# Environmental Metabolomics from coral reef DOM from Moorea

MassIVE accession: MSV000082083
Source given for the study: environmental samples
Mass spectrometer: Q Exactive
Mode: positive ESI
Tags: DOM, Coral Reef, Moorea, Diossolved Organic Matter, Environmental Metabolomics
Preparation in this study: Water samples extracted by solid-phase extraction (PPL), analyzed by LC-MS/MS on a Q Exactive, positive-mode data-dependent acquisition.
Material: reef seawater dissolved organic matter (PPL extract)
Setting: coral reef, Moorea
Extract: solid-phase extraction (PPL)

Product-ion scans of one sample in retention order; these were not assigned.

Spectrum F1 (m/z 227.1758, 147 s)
[
- 227.1756,100
- 209.1651,24
- 96.0808,21
- 114.0915,14
- 113.1074,4
- 79.0545,2
- 115.0755,1
- 97.0649,1
- 210.1494,1
]

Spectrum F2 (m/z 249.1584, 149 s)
[
- 231.1496,100
- 249.1590,65
- 214.1229,8
- 231.1167,7
- 188.1439,4
- 186.1281,3
- 202.1232,2
- 176.1073,2
- 203.1200,2
- 203.1554,1
- 192.1391,1
- 188.1301,1
- 217.0977,1
- 138.0916,1
]

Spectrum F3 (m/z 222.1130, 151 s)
[
- 222.1131,100
- 204.1023,88
- 176.1073,67
- 147.0680,15
- 161.0837,8
- 148.0758,4
- 204.1397,3
- 178.1229,3
- 189.0786,2
- 160.0754,2
- 122.0968,1
- 164.1439,1
- 178.0871,1
- 162.0902,1
- 194.1179,1
- 136.0755,1
]

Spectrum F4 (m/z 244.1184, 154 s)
[
- 120.0446,100
- 168.0659,29
- 132.0447,16
- 244.1168,16
- 212.0921,12
- 194.0816,11
- 150.0552,11
- 110.0603,11
- 170.1178,9
- 82.0654,9
- 170.0818,8
- 152.0706,8
- 166.0862,8
- 198.1491,7
- 140.0712,7
- 138.0917,7
- 226.1069,7
- 125.0597,6
]

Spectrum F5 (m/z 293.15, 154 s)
[
- 293.1509,100
- 275.1396,19
- 247.1452,8
- 275.1040,6
- 191.0856,3
- 257.1284,2
- 263.0965,2
- 231.1505,2
- 261.1224,2
- 247.1075,2
- 276.1237,1
- 114.0554,1
- 249.1608,1
- 119.0857,1
- 231.1137,1
- 262.0889,1
- 122.0604,1
- 205.0985,1
]

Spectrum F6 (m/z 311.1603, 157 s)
[
- 311.1610,100
- 179.1183,27
- 293.1499,24
- 275.1390,18
- 249.1605,18
- 293.1132,16
- 102.0916,11
- 294.0975,7
- 138.0551,5
- 265.1181,5
- 124.0760,5
- 275.1026,4
- 248.0909,4
- 86.0967,4
- 276.0875,3
- 294.1362,3
- 265.1544,3
- 249.1243,3
]

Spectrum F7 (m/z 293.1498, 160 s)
[
- 293.1508,100
- 275.1391,31
- 247.1447,11
- 157.0864,6
- 181.0860,4
- 275.1044,4
- 247.1075,3
- 169.0863,2
- 151.0757,2
- 216.1236,2
- 261.1244,2
- 257.1302,2
- 231.1496,2
- 105.0700,2
- 276.1245,1
- 125.0599,1
- 219.1515,1
- 131.0856,1
]

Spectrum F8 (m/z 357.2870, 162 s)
[
- 357.2867,100
- 114.0916,39
- 227.1759,33
- 244.2023,23
- 340.2601,14
- 131.1181,10
- 209.1652,8
- 96.0809,7
- 339.2761,5
- 322.2501,5
- 113.1076,2
- 226.1919,2
- 293.1057,2
- 339.1155,2
- 321.1016,2
- 340.1025,2
- 247.0965,1
- 161.0967,1
]

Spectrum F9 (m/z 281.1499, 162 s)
[
- 281.1507,100
- 263.1396,30
- 245.1300,8
- 263.1042,7
- 147.0922,6
- 264.1236,5
- 165.1030,5
- 120.0811,5
- 218.1187,4
- 195.1135,4
- 246.1129,3
- 123.0797,3
- 235.1079,3
- 235.1462,3
- 124.0759,3
- 249.1234,2
- 166.0867,2
- 189.0889,2
]

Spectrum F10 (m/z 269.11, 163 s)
[
- 149.0713,100
- 191.0820,47
- 209.0929,13
- 163.0870,8
- 197.0927,5
- 151.0868,4
- 251.1042,4
- 150.0793,4
- 219.0775,3
- 181.0978,3
- 227.1033,3
- 252.1225,3
- 251.1413,3
- 194.0685,2
- 205.1017,2
- 124.0760,2
- 223.1087,2
- 109.0652,2
]

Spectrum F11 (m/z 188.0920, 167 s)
[
- 128.0708,100
- 146.0814,97
- 114.0552,48
- 142.0865,42
- 156.0658,37
- 96.0446,24
- 86.0603,20
- 142.0503,12
- 188.0924,12
- 100.0395,11
- 170.0815,10
- 82.0290,6
- 102.0915,4
- 100.0759,4
- 129.0547,4
- 98.0603,3
- 124.0395,1
- 170.0270,1
]

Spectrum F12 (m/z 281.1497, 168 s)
[
- 281.1499,100
- 147.0919,27
- 263.1394,13
- 165.1026,5
- 245.1301,2
- 263.1042,2
- 235.1453,2
- 264.1227,2
- 217.1361,1
- 218.1176,1
- 249.1230,1
- 203.1207,1
- 235.1087,1
- 105.0702,1
- 246.1117,1
- 99.0444,1
- 161.0961,1
- 189.0890,1
]

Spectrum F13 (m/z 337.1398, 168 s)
[
- 337.1397,100
- 319.1292,56
- 301.1179,18
- 172.0606,14
- 291.1330,13
- 319.1664,12
- 274.1082,12
- 273.1212,11
- 320.1010,11
- 277.1195,9
- 102.0553,8
- 305.1125,8
- 319.0900,7
- 275.1388,7
- 302.1034,6
- 157.1014,5
- 168.0658,4
- 135.0805,4
]

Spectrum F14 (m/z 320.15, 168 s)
[
- 320.1499,100
- 230.1543,51
- 258.1494,20
- 246.1489,9
- 276.1601,9
- 172.0605,5
- 302.1412,5
- 202.1232,5
- 285.0970,5
- 267.0865,4
- 202.1592,4
- 240.1388,4
- 96.0807,3
- 239.0911,3
- 102.0548,3
- 135.0807,3
- 230.1210,3
- 257.1034,3
]

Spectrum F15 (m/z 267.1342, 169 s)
[
- 267.1339,100
- 249.1237,67
- 231.1133,33
- 203.1186,9
- 221.1298,6
- 250.1072,3
- 249.1628,2
- 160.1119,2
- 235.1087,1
- 121.0650,1
- 204.1020,1
- 222.1125,1
- 223.1086,1
- 180.0898,1
- 232.0985,1
- 161.0959,1
- 133.1016,1
- 205.0988,1
]

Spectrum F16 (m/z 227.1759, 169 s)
[
- 100.1122,100
- 227.1757,43
- 209.1652,31
- 83.0858,4
- 139.0866,2
- 117.1387,2
]

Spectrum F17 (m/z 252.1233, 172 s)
[
- 234.1129,100
- 252.1234,28
- 105.0701,18
- 216.1023,13
- 206.1178,6
- 216.1217,4
- 234.0752,3
- 188.1072,3
- 234.1510,2
- 234.0409,2
- 190.1223,2
- 206.0819,2
- 148.0757,2
- 190.0856,1
- 192.1014,1
- 174.0907,1
- 164.1070,1
- 220.0977,1
]

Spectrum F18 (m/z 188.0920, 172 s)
[
- 128.0708,100
- 146.0814,81
- 114.0551,42
- 156.0657,37
- 86.0602,19
- 96.0445,17
- 188.0919,8
- 82.0290,5
- 129.0548,3
- 142.0502,3
- 142.0865,3
- 98.0601,3
- 156.1387,3
- 170.0817,2
- 132.0657,1
]

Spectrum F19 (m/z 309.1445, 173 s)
[
- 309.1449,100
- 291.1339,31
- 273.1241,14
- 292.1183,10
- 291.0976,8
- 123.0796,7
- 263.1391,7
- 245.1278,6
- 246.1133,6
- 265.1550,6
- 247.1452,5
- 264.1236,5
- 124.0761,4
- 291.1704,4
- 133.1013,4
- 168.0652,4
- 274.1075,3
- 204.1027,3
]

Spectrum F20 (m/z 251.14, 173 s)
[
- 251.1404,100
- 215.1186,49
- 233.1295,36
- 233.0963,8
- 206.1181,8
- 200.0945,3
- 205.1370,3
- 219.1141,3
- 187.1252,3
- 215.0830,2
- 234.1118,2
- 191.1054,2
- 119.0861,2
- 172.0993,2
- 145.1015,2
- 135.0914,2
- 133.1010,2
- 124.0763,2
]

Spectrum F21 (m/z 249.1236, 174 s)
[
- 231.1133,100
- 249.1242,65
- 152.0709,10
- 203.1200,8
- 216.0900,7
- 231.0760,5
- 188.0940,4
- 189.1046,4
- 231.1507,3
- 99.0442,3
- 119.0863,2
- 105.0700,2
- 161.0962,2
- 110.0600,2
- 232.0969,2
- 204.1025,2
- 131.0859,2
- 221.1295,2
]

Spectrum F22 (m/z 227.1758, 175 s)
[
- 100.1123,100
- 227.1759,45
- 209.1653,32
- 83.0858,4
- 139.0867,2
- 117.1389,1
]

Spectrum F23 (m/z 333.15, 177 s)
[
- 301.1187,100
- 333.1455,68
- 242.1053,9
- 241.0991,9
- 315.1344,8
- 273.1239,7
- 275.1121,3
- 315.0959,2
- 109.0650,2
- 255.1126,2
- 214.1107,2
- 287.1342,2
- 135.0807,2
- 121.0652,2
- 107.0857,2
- 125.0601,2
- 93.0701,2
- 157.1018,2
]

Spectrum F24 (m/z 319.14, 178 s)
[
- 319.1360,100
- 261.1313,18
- 301.1180,4
- 301.1534,1
- 133.1016,1
- 211.0872,1
- 109.0651,1
- 173.0965,1
- 273.1203,1
- 95.0492,1
- 83.0492,1
- 119.0856,1
- 93.0701,1
- 105.0699,1
- 135.0805,1
- 145.1013,1
]

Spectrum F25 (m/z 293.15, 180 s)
[
- 293.1515,100
- 275.1395,20
- 261.1278,5
- 275.1038,5
- 247.1465,3
- 127.0503,3
- 276.1245,2
- 193.0695,2
- 257.1284,2
- 159.0810,2
- 162.0911,2
- 247.1076,2
- 231.1509,2
- 249.1604,2
- 220.1204,2
- 248.1280,1
- 124.0760,1
- 159.1172,1
]

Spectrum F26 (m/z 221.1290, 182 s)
[
- 203.1184,100
- 221.1291,80
- 175.1238,10
- 188.0950,6
- 160.0999,4
- 161.0965,2
- 105.0702,2
- 147.0809,2
- 175.0748,2
- 133.1015,2
- 119.0858,2
- 177.1389,2
- 193.1347,2
- 204.1028,2
- 120.0812,2
- 176.1073,1
- 94.0654,1
- 124.0759,1
]

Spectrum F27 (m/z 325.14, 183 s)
[
- 136.0760,100
- 325.1398,67
- 153.1026,62
- 278.1391,42
- 307.1282,40
- 218.1182,24
- 124.0760,18
- 307.1657,17
- 250.1443,17
- 155.0708,16
- 308.1138,16
- 173.0964,15
- 279.1334,15
- 262.1080,14
- 293.1135,11
- 108.0810,11
- 190.1231,10
- 289.1149,10
]

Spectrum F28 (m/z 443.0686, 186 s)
[
- 245.1138,100
- 185.0926,49
- 198.9619,46
- 443.0684,29
- 244.1061,27
- 186.1005,9
- 230.0903,8
- 315.1555,7
- 198.1007,5
- 200.1164,4
- 259.1295,3
- 213.0885,2
- 408.1375,2
- 255.1001,2
- 209.0934,2
- 361.1305,2
- 170.0813,2
- 149.0714,2
]

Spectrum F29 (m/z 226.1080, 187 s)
[
- 226.1080,100
- 208.0973,90
- 137.0600,85
- 209.0811,11
- 180.1015,7
- 81.0702,6
- 208.1337,5
- 166.0860,4
- 165.0549,4
- 109.0650,4
- 190.0870,3
- 162.0912,3
- 138.0912,3
- 208.1691,3
- 194.0444,2
- 164.0710,2
- 152.1076,2
- 95.0494,2
]

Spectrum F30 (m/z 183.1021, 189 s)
[
- 99.0443,100
- 125.0600,96
- 165.0914,88
- 137.0964,70
- 123.0807,66
- 183.1018,61
- 97.0651,46
- 93.0702,43
- 95.0858,39
- 155.1070,32
- 119.0858,27
- 147.0808,26
- 127.0757,18
- 109.1015,18
- 81.0703,17
- 141.0913,15
- 109.0650,11
- 95.0494,10
]

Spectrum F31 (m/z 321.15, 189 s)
[
- 289.1186,100
- 243.1139,31
- 303.1331,27
- 261.1242,20
- 271.1082,18
- 275.1374,7
- 303.1699,7
- 215.1220,6
- 303.0956,5
- 242.1044,5
- 245.1295,5
- 157.1013,4
- 121.0652,4
- 95.0494,4
- 285.1206,4
- 201.0901,4
- 229.1210,4
- 105.0703,4
]

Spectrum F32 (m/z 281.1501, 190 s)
[
- 263.1397,100
- 264.1240,32
- 263.1090,27
- 249.1240,25
- 156.1136,24
- 157.1170,24
- 236.1287,17
- 217.0852,14
- 218.1187,14
- 124.0760,14
- 119.0857,13
- 175.1109,12
- 175.0758,12
- 189.0912,12
- 95.0494,11
- 173.0961,11
- 161.0965,11
- 246.1130,11
]

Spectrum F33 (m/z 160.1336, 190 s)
[
- 97.1015,100
- 125.0964,66
- 83.0859,47
- 107.0858,30
- 79.0546,18
- 142.1230,18
- 100.1123,11
- 81.0702,10
- 86.0603,8
- 143.1070,7
- 100.0759,4
- 160.1333,4
- 83.0495,3
- 124.1123,1
]

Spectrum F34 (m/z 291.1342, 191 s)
[
- 291.1346,100
- 231.1136,87
- 259.1084,59
- 273.1239,26
- 187.0873,15
- 188.0711,15
- 181.0864,14
- 273.0875,13
- 113.0599,13
- 273.1607,11
- 255.0771,8
- 203.0830,8
- 75.0445,7
- 245.1320,7
- 146.0602,7
- 274.1075,6
- 93.0703,5
- 245.0925,4
]

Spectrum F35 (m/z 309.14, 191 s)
[
- 277.0758,100
- 247.0653,72
- 291.1335,19
- 292.1160,6
- 273.1207,5
- 291.0958,5
- 291.1718,5
- 263.1378,4
- 246.1132,4
- 124.0760,4
- 264.1223,3
- 247.1460,3
- 113.0350,3
- 277.1176,3
- 189.0909,3
- 274.1071,3
- 147.0809,3
- 227.1062,3
]

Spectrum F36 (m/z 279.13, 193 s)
[
- 147.0920,100
- 247.1082,11
- 261.1240,7
- 203.1184,6
- 233.1318,3
- 261.1599,2
- 234.1133,2
- 262.1079,2
- 243.1123,1
- 149.0236,1
- 188.1090,1
- 173.0955,1
- 145.1017,1
]

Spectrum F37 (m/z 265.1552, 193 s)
[
- 265.1553,100
- 229.1346,31
- 247.1441,31
- 247.1088,6
- 219.1135,4
- 219.1379,3
- 179.1185,3
- 201.1405,3
- 131.0860,3
- 159.0805,2
- 220.0989,2
- 151.0757,2
- 180.1263,2
- 176.1077,2
- 248.1272,2
- 150.0919,2
- 219.1524,2
- 177.0903,2
]

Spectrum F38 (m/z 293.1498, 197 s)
[
- 293.1505,100
- 275.1393,30
- 261.1241,7
- 243.1135,6
- 275.1036,6
- 247.1467,4
- 257.1306,4
- 248.1281,3
- 154.0501,3
- 276.1241,3
- 216.1262,2
- 138.0915,2
- 215.1223,2
- 247.1059,2
- 173.0961,2
- 99.0444,2
- 232.1340,2
- 159.0804,2
]

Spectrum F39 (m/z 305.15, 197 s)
[
- 273.1237,100
- 305.1504,80
- 245.1291,44
- 255.1132,7
- 287.1384,7
- 258.1005,4
- 287.1016,3
- 259.1463,3
- 243.1150,2
- 139.0759,2
- 109.0655,2
- 135.0807,2
- 121.0648,2
- 97.0650,2
- 95.0492,2
- 93.0699,2
- 230.1052,1
- 99.0441,1
]

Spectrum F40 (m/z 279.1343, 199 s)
[
- 279.1346,100
- 147.0920,99
- 261.1236,26
- 229.0978,20
- 247.1084,17
- 261.1595,9
- 176.0947,9
- 235.1095,9
- 235.1456,9
- 203.1188,7
- 262.1065,7
- 233.1290,6
- 247.0730,6
- 234.1128,6
- 216.1025,6
- 218.1179,6
- 173.0962,5
- 124.0762,5
]

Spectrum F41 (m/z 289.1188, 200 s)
[
- 289.1223,100
- 271.1084,44
- 245.1292,9
- 271.1430,5
- 243.1125,2
- 197.1086,2
- 210.0800,2
- 109.0650,2
- 225.1047,1
- 107.0857,1
- 182.0839,1
- 231.1213,1
- 147.0809,1
- 123.0808,1
- 93.0701,1
- 145.1014,1
- 95.0492,1
- 135.0809,1
]

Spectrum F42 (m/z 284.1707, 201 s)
[
- 117.0549,100
- 267.1445,22
- 89.0599,17
- 133.0862,17
- 103.0756,16
- 103.0392,11
- 147.1019,8
- 161.0813,5
- 87.0443,5
- 207.1233,3
- 131.0706,3
- 121.0861,2
- 266.1026,2
- 209.1387,2
- 266.1415,1
- 163.0970,1
- 107.0493,1
- 235.1188,1
]

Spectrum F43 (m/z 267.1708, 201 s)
[
- 267.1708,100
- 231.1499,47
- 249.1604,28
- 117.0549,26
- 203.1550,10
- 89.0600,5
- 133.0862,3
- 103.0756,3
- 103.0392,2
- 249.1254,2
- 250.1074,2
- 161.1076,1
- 87.0443,1
- 221.1290,1
- 133.1010,1
- 161.0951,1
- 222.1134,1
- 203.1046,1
]

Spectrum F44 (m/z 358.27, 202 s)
[
- 103.0392,100
- 358.2709,98
- 89.0599,61
- 133.0862,51
- 114.0916,45
- 228.1600,38
- 87.0443,28
- 245.1864,25
- 341.1814,22
- 341.2444,14
- 227.1760,14
- 147.0655,13
- 131.0706,13
- 177.1126,10
- 340.2600,8
- 132.1021,8
- 96.0810,7
- 207.1232,7
]

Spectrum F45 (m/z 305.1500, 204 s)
[
- 273.1238,100
- 305.1506,59
- 244.1207,10
- 245.1297,10
- 287.1403,8
- 270.1060,4
- 252.0954,3
- 287.0999,3
- 259.1422,2
- 255.1132,2
- 269.1286,2
- 243.1152,2
- 229.1358,2
- 95.0492,1
- 157.1012,1
- 93.0702,1
- 109.0653,1
- 105.0700,1
]

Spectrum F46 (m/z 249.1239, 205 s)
[
- 249.1245,100
- 203.1185,62
- 231.1139,20
- 189.1028,18
- 190.1103,16
- 188.1076,13
- 205.1343,8
- 214.0868,6
- 175.0871,5
- 231.1489,3
- 221.0941,2
- 220.0851,2
- 217.0983,2
- 207.1141,2
- 93.0702,2
- 204.1021,2
- 105.0699,2
- 160.1120,1
]

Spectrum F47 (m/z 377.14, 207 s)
[
- 377.1393,100
- 319.1369,38
- 359.1603,4
- 359.1177,4
- 261.1313,3
- 85.0652,2
- 331.1205,2
- 313.1081,2
- 233.0908,2
- 324.1138,2
- 93.0699,2
- 342.1264,2
- 109.0647,1
- 341.1407,1
- 123.0800,1
- 309.2085,1
- 278.1089,1
- 360.1455,1
]

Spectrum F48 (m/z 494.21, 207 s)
[
- 494.2145,100
- 197.0925,16
- 391.2114,12
- 376.1879,9
- 186.1004,3
- 360.1931,3
- 185.0929,2
- 420.1772,2
- 358.1771,2
- 207.1265,2
- 310.1566,2
- 241.0831,2
- 327.1340,2
- 206.1185,1
- 388.1496,1
- 178.0858,1
- 251.1155,1
- 138.0549,1
]

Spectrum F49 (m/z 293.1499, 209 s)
[
- 293.1502,100
- 275.1394,46
- 261.1236,10
- 247.1451,9
- 257.1297,7
- 249.1604,6
- 231.1497,6
- 229.1367,3
- 248.1287,3
- 164.1312,3
- 275.1037,2
- 276.1236,2
- 120.0810,2
- 233.1325,2
- 97.0652,2
- 187.1109,1
- 230.1177,1
- 261.0881,1
]

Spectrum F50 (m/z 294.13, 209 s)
[
- 276.1229,100
- 294.1336,64
- 230.1181,20
- 248.1280,12
- 258.1119,6
- 262.1063,5
- 202.1225,3
- 276.1956,2
- 216.1025,2
- 188.1068,2
- 191.0940,2
- 202.0854,2
- 138.1279,2
- 220.0969,1
- 236.1649,1
- 190.0856,1
- 215.0937,1
- 214.1229,1
]

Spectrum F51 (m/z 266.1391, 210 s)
[
- 266.1392,100
- 248.1286,73
- 230.1180,32
- 194.1181,11
- 248.0918,7
- 202.1229,6
- 234.1126,4
- 220.1332,4
- 222.1138,4
- 220.0963,3
- 188.1066,3
- 85.0287,3
- 206.0813,2
- 204.1014,2
- 176.1073,2
- 206.1172,2
- 202.0864,2
- 248.1645,2
]

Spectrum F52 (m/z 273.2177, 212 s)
[
- 273.2186,100
- 175.1445,32
- 84.0811,26
- 130.0865,21
- 130.1228,8
- 114.1281,6
- 125.0599,4
- 255.2079,4
- 255.1146,3
- 123.0806,3
- 109.0649,3
- 163.0752,2
- 85.0650,2
- 93.0700,2
- 181.0871,2
- 209.1166,2
- 107.0858,2
- 95.0495,2
]

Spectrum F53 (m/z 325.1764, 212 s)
[
- 325.1766,100
- 251.1395,25
- 266.1629,21
- 310.1525,19
- 307.1269,2
- 179.1185,2
- 295.1291,2
- 263.1759,2
- 307.1649,2
- 171.0903,2
- 124.0760,2
- 197.0930,1
- 279.1326,1
- 182.1178,1
- 289.1534,1
- 234.1132,1
- 235.1451,1
- 261.1156,1
]

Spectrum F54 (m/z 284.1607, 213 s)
[
- 284.1608,100
- 266.1509,23
- 170.0928,9
- 248.1390,5
- 266.1081,3
- 156.0771,3
- 158.0928,3
- 224.1035,3
- 222.1617,3
- 220.0964,3
- 240.1710,3
- 224.1642,3
- 240.1348,2
- 238.1076,2
- 110.0716,2
- 252.1366,2
- 204.1508,2
- 89.0599,2
]

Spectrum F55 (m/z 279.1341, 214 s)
[
- 279.1345,100
- 247.1081,46
- 229.0978,39
- 261.1235,29
- 261.1592,11
- 234.1122,9
- 124.0759,9
- 149.0238,7
- 145.1013,7
- 173.0961,7
- 215.1052,7
- 187.1110,6
- 105.0699,6
- 119.0859,6
- 262.1080,6
- 233.1299,6
- 159.0807,5
- 218.1182,5
]

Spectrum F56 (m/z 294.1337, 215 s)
[
- 276.1233,100
- 294.1338,71
- 230.1181,19
- 248.1285,12
- 258.1130,4
- 202.1229,3
- 216.1019,2
- 191.0934,2
- 155.1071,2
- 188.1065,2
- 190.0865,1
- 248.0923,1
- 202.0865,1
- 214.1233,1
]

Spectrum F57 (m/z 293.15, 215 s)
[
- 293.1504,100
- 275.1398,34
- 248.1284,9
- 190.0866,9
- 261.1247,6
- 276.1236,6
- 247.1467,6
- 230.1185,5
- 136.0757,4
- 204.1389,4
- 275.1023,4
- 124.0760,4
- 138.0918,3
- 152.0708,3
- 119.0856,3
- 173.0968,3
- 204.1020,3
- 243.1141,3
]

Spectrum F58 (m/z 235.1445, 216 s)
[
- 203.1183,100
- 235.1449,43
- 217.1344,13
- 175.1236,6
- 111.0443,4
- 146.0841,4
- 188.0949,4
- 129.0549,2
- 218.1543,2
- 101.0599,2
- 143.0706,2
- 218.1186,1
- 139.0392,1
- 189.0906,1
- 202.1108,1
- 190.1235,1
]

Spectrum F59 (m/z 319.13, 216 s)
[
- 301.1187,100
- 319.1293,28
- 270.1003,13
- 283.1082,7
- 272.1160,6
- 273.1244,5
- 101.0599,4
- 255.1144,3
- 270.0566,3
- 227.1208,3
- 121.0653,2
- 211.0720,2
- 247.1329,2
- 81.0702,2
- 83.0495,2
- 109.0651,2
- 147.0810,2
- 95.0858,2
]

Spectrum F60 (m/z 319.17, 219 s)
[
- 319.1725,100
- 301.1186,50
- 270.1003,6
- 283.1078,5
- 194.0640,3
- 273.1226,3
- 272.1159,2
- 241.0985,2
- 255.1136,2
- 229.0983,1
- 227.1188,1
- 223.1326,1
- 111.0446,1
- 228.1025,1
- 287.1386,1
- 159.0811,1
- 157.1023,1
- 145.1024,1
]

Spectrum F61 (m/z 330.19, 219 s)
[
- 189.0945,100
- 95.0161,42
- 277.1468,36
- 145.0682,30
- 147.0475,27
- 77.0057,15
- 89.0600,9
- 312.1596,9
- 295.1173,8
- 295.1561,7
- 121.0319,6
- 249.1127,5
- 277.1080,4
- 313.1273,4
- 270.1499,4
- 231.1027,3
- 295.0809,3
- 267.1230,2
]

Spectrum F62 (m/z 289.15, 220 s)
[
- 257.1291,100
- 229.1345,11
- 271.1081,4
- 242.1056,3
- 214.1106,3
- 228.1603,2
- 97.0651,1
- 271.1694,1
- 271.1429,1
- 109.0651,1
]

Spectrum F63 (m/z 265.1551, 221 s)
[
- 265.1552,100
- 229.1343,54
- 247.1447,26
- 171.0657,7
- 247.1084,4
- 201.1408,4
- 176.1073,4
- 113.0235,4
- 233.1296,4
- 214.1107,3
- 215.1191,3
- 248.1285,3
- 145.1017,3
- 163.0874,2
- 233.0951,2
- 248.0926,2
- 220.0971,2
- 103.0393,2
]

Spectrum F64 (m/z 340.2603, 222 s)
[
- 322.2494,100
- 340.2603,87
- 209.1653,56
- 114.0916,27
- 96.0809,25
- 227.1759,25
- 113.1075,12
- 226.1919,7
- 228.1599,2
- 79.0545,1
- 208.1812,1
- 115.0755,1
]

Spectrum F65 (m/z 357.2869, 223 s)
[
- 340.2605,100
- 322.2496,75
- 209.1654,29
- 227.1760,13
- 96.0810,10
- 114.0917,10
- 113.1076,4
- 226.1918,4
- 258.0914,2
- 113.0963,2
- 243.0992,2
- 275.1283,2
- 340.1501,2
- 216.0804,2
- 322.1328,2
- 321.1342,2
- 81.0703,2
- 247.0959,1
]

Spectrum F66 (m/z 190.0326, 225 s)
[
- 137.0059,100
- 190.0325,41
- 162.0376,33
- 109.0109,21
- 135.0266,10
- 172.0221,8
- 135.9980,7
- 163.0214,5
- 134.0966,5
- 162.0014,3
- 130.0653,3
- 162.0909,3
- 175.0995,3
- 109.1015,3
- 148.1121,3
- 155.1068,3
- 188.1073,3
- 121.0883,3
]

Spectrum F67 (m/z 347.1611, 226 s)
[
- 315.1342,100
- 347.1611,34
- 241.0978,19
- 242.1054,6
- 283.1077,6
- 255.1140,4
- 287.1393,4
- 214.1103,2
- 213.1047,2
- 329.1479,1
]

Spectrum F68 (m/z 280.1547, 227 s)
[
- 280.1558,100
- 85.0287,92
- 221.0815,25
- 262.1450,23
- 262.1086,16
- 91.0544,14
- 248.1292,8
- 218.1182,8
- 234.1119,6
- 188.1071,5
- 230.1182,5
- 144.1023,4
- 202.1220,4
- 216.1026,3
- 244.1330,3
- 220.1332,3
- 174.0910,3
- 220.0969,3
]

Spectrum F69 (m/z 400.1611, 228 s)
[
- 365.1238,100
- 319.1182,74
- 347.1129,67
- 383.1334,59
- 301.1072,48
- 337.1290,45
- 347.1502,37
- 301.1438,34
- 273.1125,33
- 365.1614,31
- 319.1550,27
- 329.1021,24
- 382.1507,24
- 259.0973,21
- 291.1237,20
- 329.1390,20
- 257.1177,19
- 273.1492,19
]

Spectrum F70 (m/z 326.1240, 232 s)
[
- 266.1028,100
- 248.0921,78
- 308.1133,38
- 206.0817,27
- 326.1241,21
- 309.1366,20
- 162.0916,17
- 308.1501,17
- 290.1036,15
- 262.1091,14
- 308.1864,11
- 280.1159,9
- 291.1239,9
- 276.0871,8
- 245.1180,8
- 234.1126,8
- 119.0860,7
- 250.1300,7
]

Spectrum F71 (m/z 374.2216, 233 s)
[
- 145.0682,100
- 95.0161,67
- 147.0475,45
- 189.0945,31
- 77.0057,30
- 321.1728,19
- 233.1208,15
- 191.0736,6
- 121.0317,5
- 165.0581,4
- 89.0599,3
- 277.1465,2
- 118.0321,2
- 339.1077,2
- 321.1345,2
- 293.1023,1
- 117.0368,1
- 321.0961,1
]

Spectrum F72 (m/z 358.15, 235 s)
[
- 103.0756,100
- 89.0600,77
- 133.0863,52
- 147.1020,38
- 341.2179,29
- 177.1127,14
- 323.1140,9
- 341.1244,6
- 277.1082,5
- 305.1030,5
- 295.1188,5
- 323.1503,4
- 305.1395,3
- 231.1025,3
- 87.0443,3
- 259.0967,3
- 249.1127,2
- 297.1910,2
]

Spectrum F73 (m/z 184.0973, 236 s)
[
- 124.0760,100
- 184.0968,69
- 138.0916,34
- 166.0859,30
- 110.0603,22
- 166.1230,19
- 122.0968,6
- 96.0811,6
- 121.1016,5
- 152.0710,5
- 93.0702,4
- 95.0858,3
- 142.0504,3
- 156.1018,3
- 81.0702,3
- 142.0865,3
- 96.0448,2
- 79.0547,2
]

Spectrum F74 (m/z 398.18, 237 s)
[
- 363.1457,100
- 209.0929,87
- 345.1342,74
- 381.1602,61
- 363.1077,56
- 398.1780,52
- 317.1394,51
- 380.1307,46
- 299.1279,43
- 317.1025,40
- 335.1128,40
- 381.1183,38
- 335.1508,32
- 271.1311,31
- 334.1320,28
- 380.1722,27
- 345.0967,26
- 327.1230,24
]
